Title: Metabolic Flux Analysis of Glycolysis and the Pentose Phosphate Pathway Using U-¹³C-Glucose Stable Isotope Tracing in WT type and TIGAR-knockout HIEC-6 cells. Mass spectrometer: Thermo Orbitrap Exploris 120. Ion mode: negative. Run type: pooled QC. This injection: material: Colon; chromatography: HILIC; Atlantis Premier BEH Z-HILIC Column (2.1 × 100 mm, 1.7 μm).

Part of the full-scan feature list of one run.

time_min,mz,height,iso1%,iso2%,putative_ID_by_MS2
6.27,826.892,2.6e5,138,-,
6.27,605.913,2.4e5,25,-,
6.27,838.381,2.3e5,65,-,
6.27,549.950,2.3e5,-,-,
6.27,534.447,2.2e5,56,-,
6.27,815.903,2.1e5,135,-,
6.27,533.947,1.9e5,-,-,
6.27,573.896,1.9e5,81,-,
6.27,603.955,1.8e5,16,-,
6.28,1012.981,3.1e5,32,-,
6.28,609.960,2.7e5,-,-,
6.28,625.936,3.8e5,23,-,
6.28,549.941,2.5e5,-,-,
6.29,988.993,2.1e5,61,24,
6.30,425.080,2.5e6,16,9,
6.30,481.998,5.1e5,46,14,
6.30,481.000,4.3e5,-,-,
6.30,447.062,2.6e5,14,-,
6.31,437.991,5.9e5,22,-,
6.34,666.891,2.0e5,-,-,
6.41,604.070,3.7e5,20,6,C16H24N5O16P2-
6.44,742.068,4.7e5,27,7,
6.44,620.020,2.7e5,18,5,
6.58,690.044,7.2e5,-,-,
6.58,689.045,7.1e5,-,-,
6.59,692.043,1.8e5,42,-,
6.59,641.091,1.7e5,51,-,
6.60,554.123,5.8e5,22,11,
6.60,538.880,3.9e5,-,-,
6.60,667.563,2.6e5,-,-,
6.60,598.902,2.2e5,-,-,
6.60,603.471,2.0e5,115,-,
6.60,599.900,1.8e5,59,-,
6.60,539.878,1.5e6,19,5,
6.60,649.100,4.8e5,-,-,
6.60,610.113,3.2e5,-,-,
6.60,892.576,2.5e5,-,-,
6.60,459.912,2.4e5,-,-,
6.61,482.961,4.5e6,11,4,
6.61,633.126,3.8e6,23,12,
6.61,402.994,5.4e5,11,-,
6.61,631.058,4.3e5,42,30,
6.61,504.944,3.7e5,16,-,
6.61,569.058,2.7e5,41,17,
6.61,709.074,2.2e5,29,-,
6.61,881.586,2.1e5,73,-,
6.61,673.054,1.8e5,27,-,
6.62,611.144,5.7e7,26,12,
6.62,667.064,6.5e6,-,-,
6.62,668.063,6.1e6,-,-,
6.62,669.061,4.4e6,34,18,
6.62,711.069,4.1e6,37,19,
6.62,564.951,3.7e5,31,22,
6.62,613.051,2.6e5,42,16,
6.62,482.102,2.3e5,15,-,
6.62,651.094,2.2e5,48,-,
6.63,893.075,2.0e5,79,-,
6.63,668.562,2.3e5,-,-,
6.64,650.096,3.0e5,41,-,
6.64,733.052,1.9e5,-,-,
6.65,655.108,7.6e5,26,-,
6.65,691.042,5.0e5,-,-,
6.65,442.017,3.3e5,11,-,
6.65,677.090,2.1e5,35,17,
6.66,561.861,2.7e5,25,-,
6.66,1007.367,2.2e5,49,17,
6.75,579.027,1.4e6,18,5,C15H21N2O18P2-
6.75,601.009,3.1e5,17,5,C15H20N2NaO18P2-
7.12,408.142,2.4e5,19,-,
